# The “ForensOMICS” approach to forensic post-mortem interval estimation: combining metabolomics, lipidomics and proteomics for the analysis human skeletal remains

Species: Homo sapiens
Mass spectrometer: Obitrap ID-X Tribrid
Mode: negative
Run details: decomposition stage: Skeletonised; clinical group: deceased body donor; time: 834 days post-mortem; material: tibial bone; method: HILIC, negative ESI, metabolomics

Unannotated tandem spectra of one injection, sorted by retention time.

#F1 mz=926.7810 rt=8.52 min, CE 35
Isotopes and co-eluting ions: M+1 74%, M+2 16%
926.782 100
96.959 6
594.755 3
112.985 3
353.657 3
612.530 3
235.955 2
142.830 2
102.979 2
142.909 2

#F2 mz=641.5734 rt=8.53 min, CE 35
463.272 100
505.319 84
595.369 73
463.235 9
391.234 7
505.357 7
463.309 6
373.224 5
637.415 5
115.003 4

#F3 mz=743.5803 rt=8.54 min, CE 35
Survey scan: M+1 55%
697.380 100
447.345 56
221.194 43
289.172 42
255.992 41
178.121 39
122.017 28

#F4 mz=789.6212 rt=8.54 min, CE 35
525.381 100
622.082 97
322.742 88
343.754 78
253.269 77
177.895 76
116.879 58

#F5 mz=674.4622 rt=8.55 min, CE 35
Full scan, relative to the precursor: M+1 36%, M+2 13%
558.409 100
674.462 43
261.130 13
628.577 8
257.153 4
543.385 4
481.440 3
558.460 2
280.326 2
332.133 2

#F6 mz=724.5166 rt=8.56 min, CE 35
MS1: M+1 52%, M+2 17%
158.976 100
100.934 87
115.921 58
116.929 4
93.899 3
192.775 3
361.028 3
465.120 3
465.273 3
572.231 3

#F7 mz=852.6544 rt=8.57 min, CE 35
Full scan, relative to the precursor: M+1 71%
806.647 100
662.959 29
674.360 28
644.595 25
460.417 24
397.390 20
274.939 20
220.954 19
168.971 15
143.979 15

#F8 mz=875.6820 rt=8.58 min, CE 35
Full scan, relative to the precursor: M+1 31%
815.662 100
168.042 21
327.758 10
607.507 10
618.709 10
151.937 10
112.985 10
287.792 9
258.831 9
186.913 9

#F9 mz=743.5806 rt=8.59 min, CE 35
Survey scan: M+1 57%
697.383 100
352.384 33
233.912 32
377.947 31
150.992 29
232.181 28
190.088 27
129.066 25
139.027 25
96.897 24

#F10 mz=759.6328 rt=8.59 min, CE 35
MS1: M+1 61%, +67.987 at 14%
713.627 100
112.985 18
627.517 17
712.226 9
575.167 9
363.857 9
176.048 8
134.820 8
195.976 7
110.990 6

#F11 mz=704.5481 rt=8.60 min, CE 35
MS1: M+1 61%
139.007 100
112.986 26
96.960 23
99.125 15
244.239 15
380.146 15
195.883 13

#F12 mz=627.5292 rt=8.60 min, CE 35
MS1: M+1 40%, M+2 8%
555.770 100
201.842 96
362.285 95
531.339 89
105.123 89
350.825 89
499.505 85
139.104 84

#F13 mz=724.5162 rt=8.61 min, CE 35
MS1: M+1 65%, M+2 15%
158.976 100
100.934 97
115.921 70
331.086 7
390.128 7
171.791 7
282.118 7
504.445 7
221.114 7
158.863 7

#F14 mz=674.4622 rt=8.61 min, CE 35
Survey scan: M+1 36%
558.410 100
628.578 53
674.463 42
627.575 14
533.821 14
563.119 13
499.246 12
282.284 12
86.107 12
160.055 12

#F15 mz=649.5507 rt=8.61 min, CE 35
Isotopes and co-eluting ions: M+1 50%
84.009 100
114.939 72
324.292 61
102.913 61
292.190 60
339.783 58
394.359 56
232.170 51

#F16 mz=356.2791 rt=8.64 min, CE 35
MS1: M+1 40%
356.279 100
175.830 14
120.057 12
236.776 12
190.875 11

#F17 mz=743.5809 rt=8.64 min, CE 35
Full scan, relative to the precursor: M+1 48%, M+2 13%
697.380 100
364.787 50
457.446 41
323.989 41
219.831 31
127.871 31
116.855 28

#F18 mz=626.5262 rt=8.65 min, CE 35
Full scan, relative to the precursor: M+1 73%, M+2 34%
452.800 100
179.067 95
77.930 94
115.003 90
469.315 89
86.046 84
313.775 82

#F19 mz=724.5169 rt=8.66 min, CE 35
158.975 100
100.934 73
576.513 56
154.831 55
703.389 53
200.769 52
338.066 47
115.921 46

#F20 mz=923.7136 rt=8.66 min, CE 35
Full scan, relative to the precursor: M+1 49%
745.398 100
422.454 90
602.055 83

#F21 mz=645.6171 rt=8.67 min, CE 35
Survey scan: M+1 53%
645.617 100
599.376 4
388.233 2
133.046 2
124.974 2
140.858 2
87.865 2

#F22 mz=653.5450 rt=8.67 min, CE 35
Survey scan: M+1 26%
198.863 100
478.332 95
603.542 86
187.909 84
345.261 82
116.037 80
249.718 75

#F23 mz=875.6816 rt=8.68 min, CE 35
815.663 100
112.985 22
318.260 16
838.053 15
371.729 14
324.013 13
261.738 13
289.133 13
160.027 13
199.966 12

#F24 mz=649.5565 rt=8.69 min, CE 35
173.406 100
239.545 10
198.631 8
85.414 8
107.584 8
537.272 8
123.570 8
281.467 7
81.767 7
89.670 7

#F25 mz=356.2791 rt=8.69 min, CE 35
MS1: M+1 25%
356.279 100
85.988 11
227.017 7
144.187 6
320.878 6
110.065 6
80.959 6
122.097 6
192.767 5

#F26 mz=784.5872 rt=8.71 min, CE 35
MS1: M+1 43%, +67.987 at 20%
295.263 100
784.583 58
112.985 40
670.597 18
370.388 8
436.829 8
486.867 8
199.943 8
368.045 8
333.841 7

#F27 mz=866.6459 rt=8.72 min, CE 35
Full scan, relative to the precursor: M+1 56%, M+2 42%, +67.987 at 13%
866.646 100
830.670 91
820.583 89
438.391 20
539.042 15
417.793 12
119.116 11
199.167 11
334.961 11
170.149 10

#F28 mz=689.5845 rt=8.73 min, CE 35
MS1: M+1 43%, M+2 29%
553.338 100
643.386 93
463.287 76
643.586 56
371.302 33
668.969 32
484.981 29
189.101 29
518.098 28
118.893 28

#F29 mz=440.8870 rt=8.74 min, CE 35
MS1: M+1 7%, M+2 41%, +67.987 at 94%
174.955 100
304.913 86
146.960 35
267.004 6
287.122 6
330.375 6
342.264 6
175.163 5
150.933 5

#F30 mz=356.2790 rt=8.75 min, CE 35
173.403 100
147.312 91
173.412 47
356.280 40
147.321 37
147.302 33
147.330 23
94.840 23
69.391 21
223.135 19

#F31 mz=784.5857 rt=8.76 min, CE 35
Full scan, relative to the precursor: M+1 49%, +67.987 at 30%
295.263 100
784.582 57
112.985 30
670.599 12
573.012 11
569.610 10
521.475 9
227.904 9
329.357 9
363.444 9

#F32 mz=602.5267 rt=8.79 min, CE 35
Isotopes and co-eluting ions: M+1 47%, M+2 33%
495.352 100
207.222 95
528.265 92
318.780 90
358.444 84

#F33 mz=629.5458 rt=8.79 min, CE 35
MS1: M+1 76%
515.604 100
86.922 86
91.031 81
91.091 79
170.093 77

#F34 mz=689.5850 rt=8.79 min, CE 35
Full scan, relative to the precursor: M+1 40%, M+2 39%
553.337 100
643.386 93
643.584 75
463.287 44
344.348 25
195.046 25
551.143 24
215.027 23
349.155 22
432.685 22

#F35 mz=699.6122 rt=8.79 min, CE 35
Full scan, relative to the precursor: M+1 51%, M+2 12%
352.266 100
339.981 87
414.044 87
250.230 79
177.032 73
632.888 72
461.674 70
331.901 70
525.845 69

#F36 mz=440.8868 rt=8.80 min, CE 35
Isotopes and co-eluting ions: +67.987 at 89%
174.955 100
304.913 83
146.960 32
389.975 6
134.166 6
246.759 5
269.332 5
408.438 5
130.065 5
67.057 5

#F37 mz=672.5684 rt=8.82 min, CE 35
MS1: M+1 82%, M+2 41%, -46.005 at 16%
173.408 100
672.570 10
590.260 10
133.431 8
313.625 8
237.709 8
268.121 7
107.399 7

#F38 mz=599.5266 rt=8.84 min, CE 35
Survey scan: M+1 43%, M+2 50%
463.271 100
553.319 61
443.464 37
319.225 37
465.869 36
141.029 36

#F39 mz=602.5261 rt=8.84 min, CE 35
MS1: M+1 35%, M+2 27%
602.532 100
317.383 96
457.738 87
458.154 85
184.078 84
441.678 79
366.130 77
358.857 76
106.962 74
403.317 71

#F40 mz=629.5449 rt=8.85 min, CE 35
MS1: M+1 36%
180.152 100
411.264 100
288.935 96
617.868 95
103.992 94
256.170 93
180.906 91
624.960 89
161.078 88

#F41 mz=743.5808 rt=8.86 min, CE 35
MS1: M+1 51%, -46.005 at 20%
697.381 100
697.616 83
527.460 41
359.874 35
508.341 34
535.819 34
521.593 33
229.108 33
314.034 31
335.152 30

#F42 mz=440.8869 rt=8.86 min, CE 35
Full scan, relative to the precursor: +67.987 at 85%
174.955 100
304.913 89
146.960 45
214.880 7
200.043 6
195.867 6
176.119 6
178.879 5

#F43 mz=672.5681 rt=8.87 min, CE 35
672.565 100
208.216 67
440.819 62
626.406 52
640.971 52
352.901 50
467.048 49

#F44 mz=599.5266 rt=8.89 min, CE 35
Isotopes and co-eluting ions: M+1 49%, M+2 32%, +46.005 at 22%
463.271 100
553.320 76
248.159 29
581.262 28
354.850 23
153.022 23
105.934 22

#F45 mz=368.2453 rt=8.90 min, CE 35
324.092 100
224.076 62
296.097 55
144.122 23
63.039 23

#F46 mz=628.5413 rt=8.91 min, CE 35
404.126 100
92.911 81
163.102 81
207.101 81
120.994 78
295.304 77

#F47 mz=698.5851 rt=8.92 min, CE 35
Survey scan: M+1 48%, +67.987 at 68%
652.591 100
627.051 15
427.213 13
532.740 12
242.073 12
84.898 12
462.950 12
125.101 12
333.299 12
108.089 11

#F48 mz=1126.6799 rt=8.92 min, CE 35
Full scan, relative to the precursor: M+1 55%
244.960 100
532.037 81
669.205 79
829.958 78
991.278 77
552.724 75
327.982 71
456.673 66
194.796 62
132.159 61

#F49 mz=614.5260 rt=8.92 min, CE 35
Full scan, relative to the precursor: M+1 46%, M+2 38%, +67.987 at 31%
261.169 100
102.883 100
167.877 98
112.114 92

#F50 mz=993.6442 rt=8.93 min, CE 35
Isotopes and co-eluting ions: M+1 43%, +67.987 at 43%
112.985 100
797.649 64
180.973 23
342.999 22
659.779 21
949.013 21
282.779 21
230.850 20
766.443 20
914.756 19

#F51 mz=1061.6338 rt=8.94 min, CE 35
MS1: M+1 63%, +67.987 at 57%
112.985 100
495.149 40
248.959 37
931.366 37
1020.470 35
399.290 33
404.921 33
253.067 31
251.970 31
226.994 29

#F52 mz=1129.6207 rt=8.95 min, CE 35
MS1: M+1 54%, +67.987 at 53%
248.959 100
112.985 96
436.765 55
817.139 54
359.167 49
362.833 49

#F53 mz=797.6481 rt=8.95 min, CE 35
619.406 100
751.501 45
456.511 27
340.721 26
296.068 26
409.422 23
219.997 22
149.169 21
162.889 21
100.933 19

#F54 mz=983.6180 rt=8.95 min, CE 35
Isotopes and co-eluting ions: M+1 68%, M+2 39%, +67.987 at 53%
797.649 100
675.681 47
315.379 46
361.953 43
411.876 40
313.966 39
344.886 38
102.956 38
245.125 36
309.273 36

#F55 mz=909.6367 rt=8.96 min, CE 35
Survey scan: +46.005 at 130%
299.257 100
410.665 96
96.959 86
496.990 86
353.140 78
152.155 71
159.853 69
150.837 63
126.846 62
147.049 61

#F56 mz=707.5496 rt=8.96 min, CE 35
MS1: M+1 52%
707.549 100
116.050 6
590.490 5
353.271 4
564.513 4
661.598 2
140.886 2
271.086 2
200.227 1
151.104 1

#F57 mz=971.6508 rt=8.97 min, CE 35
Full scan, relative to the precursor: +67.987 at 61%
965.444 100
450.421 92
457.151 88
461.133 84
776.068 73
178.122 72
286.342 72
159.931 67
163.918 65
259.323 64

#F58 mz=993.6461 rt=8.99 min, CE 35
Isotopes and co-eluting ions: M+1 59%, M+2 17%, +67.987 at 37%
112.985 100
797.652 86
180.972 22
506.068 17
555.754 15
905.194 15
341.000 15
688.332 14
610.556 14
358.352 14

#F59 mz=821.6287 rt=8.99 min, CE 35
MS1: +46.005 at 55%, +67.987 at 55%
771.636 100
168.042 11
707.549 6
751.530 6
651.912 5
621.750 5
397.383 5
130.974 4
151.999 4
133.939 3

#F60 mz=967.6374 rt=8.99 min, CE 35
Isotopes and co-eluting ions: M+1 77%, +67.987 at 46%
771.637 100
921.648 96
112.985 85
180.972 24
545.039 21
631.581 20
336.249 18
572.835 17
528.190 16
520.856 16

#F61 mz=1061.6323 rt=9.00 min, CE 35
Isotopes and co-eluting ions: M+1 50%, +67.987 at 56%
112.985 100
649.042 58
1001.493 52
813.665 51
390.369 51
811.762 48
225.068 48
248.960 47
491.182 46
311.794 43

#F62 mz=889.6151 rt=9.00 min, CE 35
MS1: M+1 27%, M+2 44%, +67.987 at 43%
771.632 100
102.956 84
393.674 80
532.345 72
492.834 69
262.829 66
286.955 65
112.061 46
99.937 43
97.925 39

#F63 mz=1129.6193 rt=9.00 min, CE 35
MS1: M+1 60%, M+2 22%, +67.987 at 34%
112.985 100
631.385 60
922.091 59
748.457 57
751.778 53
373.886 50
413.170 48
205.791 46
196.825 46
306.690 44

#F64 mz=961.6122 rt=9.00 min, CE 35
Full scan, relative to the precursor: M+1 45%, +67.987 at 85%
174.955 100
146.960 77
646.666 29
865.638 24
572.701 22
142.991 18
163.012 16
144.050 14
112.044 12
109.137 12

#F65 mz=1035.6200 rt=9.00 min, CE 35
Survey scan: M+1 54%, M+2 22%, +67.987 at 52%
112.985 100
921.653 41
347.185 37
679.527 31
626.817 29
280.734 29
585.762 29
454.901 28
282.995 28
128.052 18

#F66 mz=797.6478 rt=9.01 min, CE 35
619.404 100
751.502 63
670.364 26
403.828 25
501.455 24
370.439 22
539.790 22
663.919 22
531.911 20
402.999 20

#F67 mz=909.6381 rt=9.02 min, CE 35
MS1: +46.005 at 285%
668.166 100
96.960 80
346.770 80
313.677 75
306.924 73
163.000 73
193.802 69
197.805 69
151.185 63
115.885 59

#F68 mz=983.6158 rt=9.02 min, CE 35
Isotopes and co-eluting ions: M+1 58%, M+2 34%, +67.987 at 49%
630.181 100
243.728 100
665.678 97
456.834 90
346.842 87
392.295 87
333.724 81
394.321 78
158.806 72
150.996 64

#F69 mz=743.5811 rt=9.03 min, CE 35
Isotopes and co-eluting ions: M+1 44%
697.380 100
168.890 41
166.112 37
125.009 35
144.915 32
126.935 29
115.036 25
92.979 21
89.902 21
92.075 20

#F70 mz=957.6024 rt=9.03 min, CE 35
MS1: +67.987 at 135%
911.646 100
771.635 97
501.703 46
779.537 46
562.559 45
667.172 43
422.067 42
511.835 39
102.956 38
659.869 37

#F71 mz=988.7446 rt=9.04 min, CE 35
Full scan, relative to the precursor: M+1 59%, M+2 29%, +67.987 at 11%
988.745 100
746.522 78
225.005 8
942.782 7
109.864 2
174.955 2
658.435 2
248.165 2
201.015 2
489.701 2

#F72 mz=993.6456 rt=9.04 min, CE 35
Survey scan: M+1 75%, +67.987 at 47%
112.985 100
797.654 71
662.060 42
485.136 38
387.023 36
610.080 35
201.123 34
209.143 33
341.300 31
191.994 29

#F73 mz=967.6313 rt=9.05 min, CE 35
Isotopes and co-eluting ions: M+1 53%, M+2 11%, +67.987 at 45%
112.985 100
771.635 94
180.972 25
229.287 20
460.316 19
303.944 19
112.989 16
160.970 16
180.879 16

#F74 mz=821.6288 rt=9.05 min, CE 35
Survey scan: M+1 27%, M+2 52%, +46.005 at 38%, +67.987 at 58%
771.636 100
168.042 14
729.479 9
623.746 5
601.252 5
646.233 4
624.312 4
217.189 4
413.225 4
608.458 4

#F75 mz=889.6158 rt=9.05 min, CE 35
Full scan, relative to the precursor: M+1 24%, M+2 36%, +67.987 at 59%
771.638 100
399.099 63
102.956 63
291.301 60
648.476 58
653.913 57
348.906 53
124.891 48
95.971 26

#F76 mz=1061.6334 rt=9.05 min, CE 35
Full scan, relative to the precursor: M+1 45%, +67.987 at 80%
866.867 100
112.985 94
591.301 93
697.431 91
199.073 83
433.885 82
489.405 79
265.959 79
453.903 78
200.936 75

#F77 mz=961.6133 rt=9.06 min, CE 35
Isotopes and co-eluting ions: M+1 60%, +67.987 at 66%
174.955 100
146.961 38
444.468 18
189.215 16
147.904 14
153.869 14
131.008 14
142.842 13
100.000 9

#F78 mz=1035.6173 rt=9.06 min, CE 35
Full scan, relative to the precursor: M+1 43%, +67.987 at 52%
112.985 100
598.474 58
635.811 52
333.318 52
912.341 49
152.994 35

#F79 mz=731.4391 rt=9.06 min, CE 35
685.621 100
685.438 59
595.388 32
553.341 29
463.290 23
375.296 15
462.289 14
374.293 11
552.338 10
130.051 8

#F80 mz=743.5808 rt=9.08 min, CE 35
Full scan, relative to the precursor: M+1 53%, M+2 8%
140.011 100
697.615 84
697.383 73
565.687 43
250.315 32
121.090 22
105.125 22
89.868 18
93.986 17

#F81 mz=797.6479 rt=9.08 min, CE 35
619.405 100
751.503 57
738.710 21
421.266 19
274.305 18
648.097 17
182.842 17
192.198 17
197.024 16
161.048 15

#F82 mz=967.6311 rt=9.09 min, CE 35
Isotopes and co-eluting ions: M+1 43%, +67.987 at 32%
771.638 100
112.985 67
344.352 65
398.970 62
232.013 60
176.178 56
217.916 54
306.794 51
187.979 51
162.825 51

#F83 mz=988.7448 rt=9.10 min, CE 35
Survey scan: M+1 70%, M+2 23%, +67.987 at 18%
988.745 100
746.522 60
942.782 28
174.955 10
576.668 7
374.082 7
787.471 7
771.592 7
341.373 7
380.650 6

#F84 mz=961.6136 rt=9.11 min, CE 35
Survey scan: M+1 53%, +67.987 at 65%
343.912 100
174.955 96
322.808 78
207.264 74
223.028 72
190.961 70
207.204 67
116.129 53

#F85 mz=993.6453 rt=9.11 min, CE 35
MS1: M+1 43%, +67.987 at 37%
797.653 100
112.985 61
638.601 54
947.709 52
857.195 47
453.239 45
206.998 45
123.044 42
198.872 41
206.788 41

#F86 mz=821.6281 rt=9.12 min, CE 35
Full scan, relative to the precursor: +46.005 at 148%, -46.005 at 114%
771.634 100
646.084 25
302.301 22
602.483 22
237.735 19
191.787 17
141.893 16
90.117 10

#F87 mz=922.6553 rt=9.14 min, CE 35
876.703 100
112.985 92
744.606 56
776.542 54
634.928 47
174.006 34
107.132 28
98.115 23
95.127 22

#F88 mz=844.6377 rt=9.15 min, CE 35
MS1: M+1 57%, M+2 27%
702.518 100
310.280 89
731.493 85
693.412 83
479.575 81
280.156 81
633.853 72
175.969 67
143.894 58
123.024 54

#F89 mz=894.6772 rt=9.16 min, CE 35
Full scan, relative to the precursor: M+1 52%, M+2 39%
894.676 100
858.703 84
466.425 21
691.077 16
376.300 15
344.421 15
167.870 14
152.012 12
103.945 9
101.967 8

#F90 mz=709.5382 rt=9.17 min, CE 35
112.985 100
241.053 63
703.785 57
399.742 56
455.251 55
393.859 51
84.974 51

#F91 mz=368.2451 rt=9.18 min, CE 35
324.092 100
224.076 70
296.097 53
327.143 28
304.344 27
357.714 25
288.890 24
183.050 24
199.045 23

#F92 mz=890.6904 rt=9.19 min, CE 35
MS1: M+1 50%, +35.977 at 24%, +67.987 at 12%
844.685 100
452.409 20
635.072 8
429.729 7
380.176 7
845.525 7
351.362 7
721.368 6
293.737 6
557.314 6

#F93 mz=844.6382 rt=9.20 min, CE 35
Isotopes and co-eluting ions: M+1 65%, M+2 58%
785.652 100
168.042 10
262.159 6
710.213 6
521.375 6
162.208 5
714.602 5
156.902 5
159.126 5
115.920 5

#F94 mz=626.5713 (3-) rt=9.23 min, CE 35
628.542 100
173.411 84
173.401 76
1592.434 27
288.935 19
242.965 18
344.569 18
367.699 17
423.000 16
215.376 16

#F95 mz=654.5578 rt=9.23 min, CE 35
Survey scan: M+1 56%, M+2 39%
654.554 100
575.691 68
238.105 66
187.007 62
530.696 62
198.060 59

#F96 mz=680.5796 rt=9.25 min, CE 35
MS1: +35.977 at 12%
634.576 100
609.751 10
356.193 10
170.036 9
99.081 9
151.908 9
153.092 8
427.986 8

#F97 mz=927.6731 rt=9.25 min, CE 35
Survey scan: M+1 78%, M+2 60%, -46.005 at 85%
608.449 100
240.913 94
662.819 93
628.607 92
691.983 85
761.891 83
398.397 78
217.241 76
112.985 51
111.841 48

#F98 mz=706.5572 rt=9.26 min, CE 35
668.623 100
112.986 63
670.630 34
383.353 8
304.913 8
400.342 7
434.871 7
595.262 7
211.158 7
630.429 7

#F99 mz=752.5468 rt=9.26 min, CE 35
158.974 100
100.933 92
115.920 52
706.498 47
112.985 19
277.324 15
382.056 15
212.832 12
302.913 12
192.220 12

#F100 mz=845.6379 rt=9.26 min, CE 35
785.651 100
845.650 15
168.042 9
690.838 7
233.830 6
759.583 6
696.504 6
610.600 6
132.077 4
131.117 4
